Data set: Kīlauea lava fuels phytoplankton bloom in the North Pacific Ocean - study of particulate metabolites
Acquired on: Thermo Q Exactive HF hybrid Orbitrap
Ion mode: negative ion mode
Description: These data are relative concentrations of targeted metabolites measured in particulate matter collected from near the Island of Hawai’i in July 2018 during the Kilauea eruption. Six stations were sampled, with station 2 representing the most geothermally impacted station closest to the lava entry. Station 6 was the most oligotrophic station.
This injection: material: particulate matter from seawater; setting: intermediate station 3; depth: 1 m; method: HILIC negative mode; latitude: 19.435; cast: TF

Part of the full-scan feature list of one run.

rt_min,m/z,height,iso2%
10.08,137.9397,6.9e4,-
10.08,257.9394,5.9e4,-
10.08,227.7903,5.2e4,-
10.08,235.9209,2.8e4,-
10.10,442.8674,1.2e5,-
10.10,87.0076,7.3e4,-
10.10,412.8258,3.8e4,-
10.10,145.0610,3.8e4,-
10.10,448.8472,3.7e4,-
10.11,133.8861,3.9e5,-
10.11,187.0971,3.0e5,-
10.11,194.8036,9.4e4,-
10.13,370.8694,2.9e5,-
10.13,212.9477,1.6e5,-
10.13,424.8568,6.5e4,-
10.13,312.8995,6.1e4,-
10.13,372.8662,5.8e4,-
10.13,174.0766,5.5e4,-
10.13,94.9560,3.8e4,-
10.13,173.0815,3.6e4,-
10.13,346.8909,3.4e4,-
10.13,231.1237,3.1e4,-
10.14,61.0009,1.9e5,-
10.14,145.0511,6.7e4,-
10.14,260.7874,3.6e4,-
10.14,214.9139,3.5e4,-
10.14,260.9184,3.2e4,-
10.14,154.0172,2.0e4,-
10.16,159.0768,6.6e4,-
10.16,156.0008,4.9e4,-
10.16,431.8358,4.6e4,-
10.16,174.8603,4.4e4,-
10.16,124.9904,3.1e4,-
10.17,214.0815,8.4e4,-
10.17,209.0121,2.3e4,-
10.19,294.8887,5.9e4,-
10.19,214.9449,5.8e4,-
10.19,262.7844,5.6e4,-
10.19,312.1652,5.4e4,-
10.19,270.1117,5.3e4,-
10.19,136.9905,4.8e4,-
10.19,316.7232,3.4e4,-
10.19,180.0522,2.9e4,-
10.21,371.8691,7.0e4,-
10.21,264.7813,4.8e4,-
10.21,302.0291,3.8e4,-
10.22,338.0061,1.6e5,82
10.22,280.0596,9.8e4,-
10.22,508.8136,6.9e4,-
10.22,285.0458,3.6e4,-
10.22,250.1453,3.2e4,-
10.22,288.9183,3.1e4,-
10.22,243.8542,2.8e4,-
10.22,347.1384,2.7e4,-
10.22,126.0550,2.4e4,-
10.24,182.0817,3.2e5,-
10.24,311.1616,2.9e5,-
10.24,226.0720,2.8e5,-
10.24,167.0581,2.2e5,-
10.24,168.0659,1.5e5,-
10.24,185.0689,8.9e4,-
10.24,245.0435,7.3e4,-
10.24,352.8586,4.8e4,-
10.24,110.0600,4.4e4,-
10.24,227.7869,4.3e4,-
10.24,120.0444,3.6e4,-
10.24,342.0000,3.5e4,-
10.24,182.8610,3.0e4,-
10.24,123.0441,3.0e4,-
10.24,132.0292,2.9e4,-
10.24,184.0611,2.0e4,-
10.25,110.8979,5.7e4,-
10.25,258.0986,5.3e4,-
10.25,114.9193,4.6e4,-
10.25,413.9171,4.6e4,-
10.25,98.0236,3.9e4,-
10.25,250.0498,3.3e4,-
10.25,188.8186,3.2e4,-
10.25,151.0393,3.1e4,-
10.25,171.1384,2.9e4,-
10.25,152.0344,2.8e4,-
10.25,247.0405,2.4e4,-
10.25,290.0073,2.4e4,-
10.25,122.0602,2.1e4,-
10.27,355.9583,7.5e4,-
10.27,60.9570,4.3e4,-
10.27,282.0567,4.1e4,-
10.27,171.0768,3.9e4,-
10.27,135.0443,2.8e4,-
10.27,417.9103,2.7e4,-
10.27,179.0344,2.6e4,-
10.28,106.9798,1.8e5,-
10.28,79.9562,1.3e5,-
10.28,153.0093,7.3e4,-
10.28,174.9542,2.9e4,-
10.28,97.9720,2.9e4,-
10.30,61.0040,4.4e4,-
10.30,204.0098,3.5e4,-
10.30,359.9520,3.3e4,-
10.30,154.0171,2.1e4,-
10.32,198.0603,3.7e4,-
10.32,173.0925,2.5e4,-
10.32,113.9228,2.1e4,-
10.33,126.9026,3.8e5,-
10.33,152.0015,3.6e4,-
10.35,210.0594,8.0e4,-
10.35,218.0516,7.5e4,-
10.35,92.0494,4.2e4,-
10.36,106.0400,2.7e5,-
10.36,107.0353,6.7e4,-
10.36,131.0348,5.3e4,-
10.36,249.0575,4.7e4,-
10.36,92.0243,4.2e4,-
10.36,215.0561,2.1e4,-
10.36,152.0345,2.0e4,-
10.36,212.8718,1.6e4,-
10.38,219.0454,3.9e5,-
10.38,198.0438,4.0e4,-
10.38,111.9258,3.2e4,-
10.38,259.9362,2.5e4,-
10.38,509.8129,1.7e4,-
10.39,157.0611,5.2e4,-
10.39,233.1547,4.2e4,-
10.39,199.8047,2.1e4,-
10.39,129.0548,1.7e4,-
10.39,337.8984,1.7e4,-
10.41,60.9669,4.1e4,-
10.41,473.2833,2.4e4,-
10.41,265.1483,1.5e4,-
10.42,181.0712,1.5e5,-
10.42,177.0399,5.6e4,-
10.42,216.0988,4.2e4,-
10.42,259.1303,3.3e4,-
10.42,220.0488,3.3e4,-
10.42,156.9434,2.1e4,-
10.42,142.9164,2.0e4,-
10.44,81.0446,1.7e5,-
10.44,550.7702,4.0e4,-
10.44,199.9536,3.6e4,-
10.44,250.1452,2.4e4,-
10.46,143.0453,3.1e5,-
10.46,60.9475,3.0e4,-
10.46,61.0360,2.2e4,-
10.47,251.0776,4.1e4,-
10.47,113.0234,1.9e4,-
10.47,205.0829,1.6e4,-
10.47,229.0722,1.3e4,-
10.49,179.0223,3.5e4,-
10.49,143.0341,2.1e4,-
10.50,155.0107,1.6e5,-
10.50,199.0374,4.1e4,-
10.50,149.0447,3.4e4,-
10.50,250.9316,3.4e4,-
10.50,98.9729,2.5e4,-
10.50,246.1094,2.1e4,-
10.50,176.8429,2.0e4,-
10.50,182.8562,1.9e4,-
10.50,188.8187,1.7e4,-
10.52,274.0939,4.8e4,-
10.52,179.0556,4.7e4,-
10.52,60.9671,2.3e4,-
10.52,172.0068,1.9e4,-
10.53,128.8995,2.5e5,-
10.53,187.0608,2.3e5,-
10.53,99.0077,6.6e4,-
10.53,154.8683,2.0e4,-
10.53,209.0666,1.8e4,-
10.53,318.7200,1.4e4,-
10.53,114.0186,1.3e4,-
10.55,140.0014,8.0e4,-
10.55,227.7853,2.5e4,-
10.55,274.8812,2.2e4,-
10.55,175.0718,1.7e4,-
10.55,234.1583,1.3e4,-
10.57,323.1021,8.2e4,-
10.57,193.0979,3.8e4,-
10.57,359.9525,1.8e4,-
10.57,431.8355,1.6e4,-
10.57,338.8959,1.3e4,-
10.57,123.0077,1.1e4,-
10.58,210.0899,4.4e4,-
10.58,105.0182,4.1e4,-
10.58,325.0990,3.7e4,-
10.58,269.1150,2.5e4,-
10.58,199.8047,2.1e4,-
10.58,160.0973,2.0e4,-
10.58,328.1693,2.0e4,-
10.58,243.1350,1.7e4,-
10.58,77.9684,1.2e4,-
10.60,172.0722,1.6e4,-
10.61,378.1051,2.1e4,-
10.61,157.0501,1.7e4,-
10.61,137.0235,1.5e4,-
10.63,138.0300,2.3e4,-
10.63,346.8913,2.2e4,-
10.63,150.0011,1.5e4,-
10.63,154.8683,1.4e4,-
10.63,286.8805,1.2e4,-
10.63,99.9691,1.2e4,-
10.64,180.0522,4.3e4,-
